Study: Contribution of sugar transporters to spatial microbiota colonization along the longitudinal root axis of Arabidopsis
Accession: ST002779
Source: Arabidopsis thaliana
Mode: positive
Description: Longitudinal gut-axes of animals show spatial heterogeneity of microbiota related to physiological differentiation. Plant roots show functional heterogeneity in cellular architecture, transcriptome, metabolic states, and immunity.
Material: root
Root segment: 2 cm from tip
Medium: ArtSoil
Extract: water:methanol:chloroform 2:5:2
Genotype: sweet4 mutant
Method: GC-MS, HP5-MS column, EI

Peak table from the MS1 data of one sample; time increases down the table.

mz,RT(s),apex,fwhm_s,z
327.2,1023,9.3e3,2,1
70.1,1023,9.3e3,2,-
135.1,1023,7.9e3,2,1
112.1,1023,7.8e3,2,-
173.1,1023,6.3e3,2,-
93.1,1023,6.1e3,2,-
115.0,1023,5.6e3,2,-
96.1,1023,5.5e3,2,-
82.1,1023,5.5e3,2,-
174.1,1023,5.4e3,2,-
283.1,1023,5.1e3,2,1
107.0,1023,5.1e3,2,-
223.2,1023,4.9e3,2,-
213.1,1023,4.9e3,2,1
101.0,1023,4.7e3,2,-
269.1,1023,4.1e3,2,-
86.0,1023,4.0e3,2,-
339.2,1023,3.5e3,2,-
210.2,1023,3.5e3,2,-
216.1,1023,3.0e3,2,-
167.0,1023,2.9e3,2,-
168.1,1023,2.8e3,2,-
140.1,1023,2.5e3,2,-
163.1,1023,2.2e3,2,-
219.1,1023,2.1e3,6,-
237.1,1023,1.9e3,2,-
124.0,1023,1.8e3,2,-
224.1,1023,1.6e3,2,-
171.1,1023,1.4e4,2,1
271.2,1023,1.3e4,2,1
215.1,1023,9.7e3,2,-
99.1,1023,9.2e3,2,-
188.1,1023,8.3e3,2,-
229.1,1023,6.9e3,2,-
311.2,1023,6.8e3,2,1
199.1,1023,6.5e3,2,-
157.0,1023,6.3e3,2,-
154.1,1023,5.6e3,2,-
285.2,1023,5.4e3,2,1
125.1,1023,5.3e3,2,-
68.1,1023,4.8e3,2,-
355.3,1023,4.8e3,2,-
91.0,1023,4.5e3,2,-
123.0,1023,4.4e3,2,-
113.1,1023,3.8e3,2,-
139.0,1023,2.7e3,2,-
141.0,1023,2.5e3,2,-
110.1,1023,2.4e3,2,-
88.0,1023,2.1e3,2,-
200.0,1024,2.0e3,3,-
291.1,1025,6.4e3,2,-
292.1,1025,2.7e3,2,-
195.0,1025,2.2e3,4,-
267.0,1025,1.7e3,5,-
345.1,1025,6.1e3,2,-
407.1,1025,5.0e3,2,1
181.0,1025,4.8e3,2,-
391.0,1025,1.5e3,2,1
255.1,1026,1.1e4,2,1
344.1,1026,9.4e3,2,-
587.3,1026,9.3e3,2,1
317.1,1026,8.5e3,2,-
204.1,1026,8.4e3,3,-
239.0,1026,7.8e3,2,1
230.1,1026,6.8e3,3,-
370.1,1026,5.4e3,2,1
373.1,1026,4.6e3,2,1
225.0,1026,4.5e3,2,-
387.1,1026,4.4e3,2,1
433.2,1026,4.2e3,2,-
432.2,1026,3.1e3,2,-
383.1,1026,3.0e3,2,1
205.0,1026,2.8e3,4,-
221.0,1026,2.5e3,3,-
367.1,1026,2.2e3,2,-
280.0,1026,2.2e3,2,-
226.0,1026,2.2e3,3,-
333.1,1026,1.8e3,3,-
254.0,1026,1.7e3,3,-
398.1,1026,1.1e4,2,1
422.1,1026,1.1e4,2,1
217.1,1026,1.0e4,3,-
369.1,1026,1.0e4,2,-
270.1,1026,7.9e3,2,-
318.1,1026,7.2e3,2,-
169.0,1026,4.3e3,2,-
394.1,1026,4.3e3,2,-
497.2,1026,4.0e3,2,1
308.0,1026,3.4e3,2,1
389.1,1026,3.3e3,2,-
142.0,1026,3.2e3,3,-
306.1,1026,2.9e3,2,-
153.0,1026,2.9e3,3,-
231.0,1026,2.3e3,3,-
434.2,1026,2.1e3,2,-
197.0,1026,2.1e3,4,-
395.1,1026,2.1e3,2,-
381.1,1026,2.0e3,2,1
190.0,1026,1.9e3,4,-
151.0,1026,1.9e3,6,-
469.1,1026,1.8e3,2,-
305.1,1026,6.1e3,2,-
331.1,1026,2.8e3,4,-
319.1,1026,2.7e3,2,-
332.1,1026,1.8e3,3,-
329.0,1027,1.6e3,4,-
154.0,1027,3.9e3,2,-
139.0,1027,2.8e3,2,-
128.1,1027,1.6e4,2,-
325.1,1027,1.5e4,1,1
100.1,1027,8.6e3,2,-
115.0,1027,6.1e3,2,-
155.1,1027,5.8e3,3,-
218.1,1027,5.6e3,5,-
210.0,1027,5.0e3,2,-
274.1,1027,4.6e3,2,-
324.1,1027,4.6e3,2,-
259.1,1027,4.4e3,2,1
216.0,1027,4.3e3,2,-
346.1,1027,3.3e3,3,-
488.2,1027,3.3e3,2,1
114.0,1027,2.9e3,2,-
182.0,1027,2.4e3,3,-
232.0,1027,2.1e3,2,-
170.0,1027,2.1e3,3,-
298.0,1027,1.9e3,2,-
427.1,1027,1.8e3,1,1
140.0,1027,1.6e3,2,-
252.0,1027,1.6e3,3,-
347.1,1027,1.6e3,3,-
167.0,1027,1.5e3,3,-
275.1,1027,1.5e3,1,-
183.1,1027,1.5e4,2,-
297.1,1027,5.0e3,1,-
184.0,1027,3.6e3,2,-
426.2,1027,3.1e3,2,-
188.0,1027,2.6e3,2,-
102.0,1027,2.2e3,2,-
531.3,1027,2.1e3,2,-
172.0,1027,2.1e3,2,-
516.3,1028,4.6e3,2,1
231.1,1031,1.8e3,3,-
365.1,1032,3.3e3,2,1
89.0,1032,2.4e3,3,-
177.0,1032,1.9e3,3,-
172.0,1032,7.0e3,2,-
189.0,1032,4.5e3,2,-
393.1,1032,3.7e3,2,-
364.2,1032,3.6e3,2,-
221.0,1032,3.3e3,2,-
173.0,1032,3.2e3,2,-
235.1,1032,3.2e3,2,1
277.1,1032,2.5e3,2,-
306.1,1032,1.8e3,2,-
202.0,1032,1.5e3,2,-
394.2,1032,6.4e3,2,1
305.1,1032,4.1e3,2,-
262.0,1032,1.9e3,2,-
245.0,1032,1.9e3,3,-
253.0,1036,4.0e3,3,-
163.0,1037,1.8e3,2,-
221.1,1037,1.2e4,2,1
431.1,1037,4.9e3,2,1
295.1,1037,3.5e3,2,-
326.9,1037,2.1e3,2,-
205.0,1037,1.6e3,3,-
429.1,1037,1.6e4,2,1
281.0,1037,1.2e4,2,1
341.0,1037,4.5e3,2,-
342.0,1037,2.3e3,2,-
400.9,1037,2.3e3,2,1
415.0,1037,2.0e3,2,1
267.0,1038,2.4e3,2,-
223.0,1038,2.0e3,2,-
144.0,1039,2.3e3,2,-
174.0,1039,1.9e3,2,-
116.0,1039,2.0e3,2,-
70.0,1039,2.6e3,3,-
284.1,1040,4.5e3,2,1
152.1,1040,2.4e3,2,-
123.1,1040,1.6e3,2,-
217.1,1042,5.7e3,2,-
361.2,1042,5.3e3,1,1
331.1,1042,2.6e3,3,-
169.0,1042,1.9e3,2,-
243.0,1043,1.6e3,2,-
218.1,1043,1.3e4,2,1
368.1,1043,1.5e3,2,-
117.1,1043,7.6e3,2,-
161.0,1043,2.1e3,2,-
116.0,1044,3.3e3,2,-
203.0,1053,1.6e3,2,-
98.0,1055,3.0e3,2,-
218.0,1056,2.3e3,5,-
319.1,1057,3.2e3,3,-
205.1,1057,3.0e3,3,-
291.1,1057,2.1e3,3,-
156.0,1057,1.9e3,2,-
165.0,1057,1.9e3,2,-
290.1,1058,7.5e3,3,-
342.1,1058,3.3e3,2,-
159.0,1061,1.5e3,2,-
295.1,1061,2.2e3,2,-
221.1,1062,5.2e3,2,1
245.0,1063,2.2e3,2,-
319.1,1063,1.8e3,2,-
204.1,1068,5.3e3,3,-
459.1,1069,2.1e3,2,1
219.1,1069,1.7e3,3,-
217.1,1070,1.1e4,3,-
89.0,1070,2.0e3,3,-
129.0,1070,4.4e3,3,-
218.1,1070,4.3e3,3,-
157.0,1070,2.4e3,3,-
210.9,1070,1.6e3,3,-
299.1,1070,1.6e4,3,1
247.0,1070,4.4e3,2,-
331.1,1070,2.3e3,3,-
357.1,1070,5.2e3,2,1
314.1,1070,2.0e3,3,-
203.0,1070,1.5e3,3,-
387.2,1070,1.1e4,2,1
160.0,1070,3.2e3,2,-
158.0,1074,1.8e3,2,-
219.0,1075,2.1e3,3,-
217.1,1075,1.5e4,2,-
315.1,1075,1.3e4,2,1
129.0,1075,9.9e3,2,-
191.0,1075,7.6e3,3,1
331.1,1075,4.6e3,2,1
218.1,1075,4.4e3,2,-
130.0,1075,3.2e3,2,-
211.0,1075,3.2e3,2,-
189.0,1075,3.0e3,2,-
230.1,1075,3.0e3,2,-
205.1,1075,2.8e3,3,-
283.0,1075,2.8e3,3,-
89.0,1075,2.6e3,2,-
243.0,1075,1.8e3,2,-
286.0,1075,1.5e3,2,-
247.1,1075,1.6e4,2,1
357.1,1075,1.2e4,2,1
160.1,1075,1.0e4,2,-
157.0,1075,6.1e3,2,-
314.1,1075,5.8e3,2,-
204.1,1075,5.5e3,3,-
103.0,1075,5.4e3,3,-
161.0,1075,5.3e3,2,1
471.1,1075,4.9e3,2,1
101.0,1075,4.3e3,2,-
116.0,1075,4.2e3,2,-
186.0,1075,2.9e3,2,-
231.1,1075,2.6e3,2,-
407.2,1075,2.2e3,2,1
225.0,1075,2.1e3,1,1
143.0,1075,1.9e3,2,-
305.1,1075,1.8e3,2,-
163.0,1075,1.8e3,2,-
82.0,1075,1.7e3,2,-
228.0,1075,1.6e3,2,-
203.1,1075,1.9e3,2,-
376.1,1075,1.7e3,2,-
285.2,1081,2.6e3,2,1
97.0,1081,1.6e3,4,-
417.1,1081,2.2e3,2,1
245.1,1081,2.2e3,2,-
205.0,1081,2.2e3,4,-
157.0,1083,1.7e3,2,-
299.0,1083,9.8e3,2,1
387.1,1083,7.5e3,2,1
315.1,1083,3.9e3,3,1
357.1,1083,3.0e3,2,1
247.0,1083,2.9e3,2,1
314.0,1084,1.6e3,3,-
129.0,1087,4.7e3,2,-
113.0,1087,1.6e3,5,-
343.1,1087,1.6e3,2,-
315.0,1088,1.6e3,2,-
305.1,1090,2.3e3,2,-
375.1,1090,2.0e3,2,-
217.1,1091,1.2e4,2,-
204.1,1091,7.8e3,2,-
292.1,1091,3.1e3,2,-
219.1,1091,2.8e3,2,-
239.1,1092,4.7e3,2,1
265.0,1094,2.6e3,2,-
295.1,1094,8.5e3,2,1
267.0,1094,4.8e3,2,-
503.2,1094,1.3e4,2,1
430.1,1094,1.1e4,2,-
341.0,1094,8.2e3,2,1
431.1,1094,7.0e3,2,1
505.1,1094,4.3e3,2,1
415.0,1094,4.3e3,2,1
369.1,1094,3.7e3,2,-
326.9,1094,3.6e3,2,1
400.9,1094,3.5e3,2,1
433.2,1094,3.1e3,2,-
219.0,1094,2.2e3,4,-
145.0,1094,2.0e3,3,-
97.0,1094,1.9e3,13,-
370.0,1094,1.7e3,2,-
279.0,1094,1.7e3,2,-
267.9,1094,1.6e3,2,-
434.1,1094,1.6e3,2,-
205.1,1095,6.6e3,3,-
319.1,1095,3.5e3,2,-
305.1,1095,2.9e3,3,-
206.1,1095,2.1e3,3,-
324.9,1095,2.1e3,2,-
189.0,1095,2.0e3,4,-
339.0,1095,1.6e3,2,1
89.0,1095,1.6e3,4,-
259.1,1095,3.8e3,2,1
421.2,1095,3.6e3,2,-
262.1,1095,3.3e3,2,-
332.1,1095,2.7e3,2,-
333.1,1095,1.8e3,2,1
263.0,1095,1.8e3,2,1
217.1,1095,1.4e4,3,-
191.1,1095,1.2e4,2,1
331.1,1095,7.1e3,2,-
103.0,1095,6.2e3,3,-
307.1,1095,4.1e3,2,1
422.2,1095,1.6e3,2,1
204.1,1096,5.4e3,3,-
218.1,1096,3.6e3,4,-
129.0,1096,4.1e3,3,-
315.0,1096,1.9e3,2,-
299.0,1096,4.9e3,2,1
387.1,1096,2.4e3,2,-
117.0,1102,5.1e3,3,-
369.3,1102,3.8e3,2,1
132.0,1102,3.1e3,3,-
145.0,1102,2.0e3,2,-
146.0,1102,2.6e3,1,-
218.1,1102,4.1e3,2,-
307.1,1105,1.7e3,2,-
319.1,1105,1.6e3,3,-
182.0,1109,1.7e3,2,-
197.0,1111,3.1e3,2,-
270.0,1111,1.7e3,2,-
233.1,1111,1.5e3,2,-
271.0,1111,1.5e3,2,-
331.1,1111,2.9e3,2,-
134.0,1113,1.6e3,9,-
318.1,1113,1.4e4,2,1
389.1,1113,2.7e3,2,1
305.0,1113,1.7e3,2,-
343.0,1113,1.5e3,2,-
315.1,1113,9.4e3,2,1
299.0,1113,8.8e3,2,1
387.1,1113,4.8e3,2,1
217.1,1114,6.9e3,8,-
74.1,1114,2.6e3,2,-
204.1,1114,6.4e3,2,-
201.0,1115,1.9e3,2,-
129.0,1115,4.4e3,3,-
96.9,1117,1.7e3,21,-
221.0,1118,5.3e3,2,1
295.0,1118,2.1e3,2,-
205.0,1119,2.9e3,2,-
204.1,1119,9.5e3,2,-
361.1,1119,3.1e3,2,1
245.1,1122,1.7e3,1,-
430.1,1122,1.5e3,2,-
129.1,1123,5.2e3,2,-
201.1,1123,3.1e3,2,-
361.1,1126,2.9e3,2,-
201.0,1126,1.6e3,2,-
205.1,1126,4.8e3,2,-
245.0,1126,3.6e3,2,-
519.3,1126,1.9e3,2,-
316.1,1126,1.8e3,3,-
430.2,1127,9.4e3,2,1
360.1,1127,6.3e3,2,-
520.2,1127,4.1e3,2,1
592.3,1127,1.6e3,2,1
190.0,1127,1.6e3,2,-
204.0,1127,3.4e3,3,-
401.1,1127,2.2e3,2,1
519.2,1127,1.7e3,2,-
319.1,1128,1.6e3,7,-
387.1,1130,1.5e3,6,-
165.1,1133,2.6e3,2,-
204.1,1137,1.2e4,2,-
361.2,1137,5.1e3,2,1
169.0,1137,1.6e3,2,-
205.0,1137,3.0e3,2,-
130.0,1140,2.7e3,3,-
129.0,1141,3.2e3,4,-
143.0,1141,1.5e3,4,-
96.9,1141,1.7e3,44,-
189.0,1142,1.6e3,5,-
231.0,1142,1.9e3,3,-
273.1,1142,4.3e3,2,1
363.1,1142,3.6e3,3,1
217.1,1142,9.8e3,3,-
218.1,1142,3.2e3,3,-
157.0,1142,2.5e3,2,-
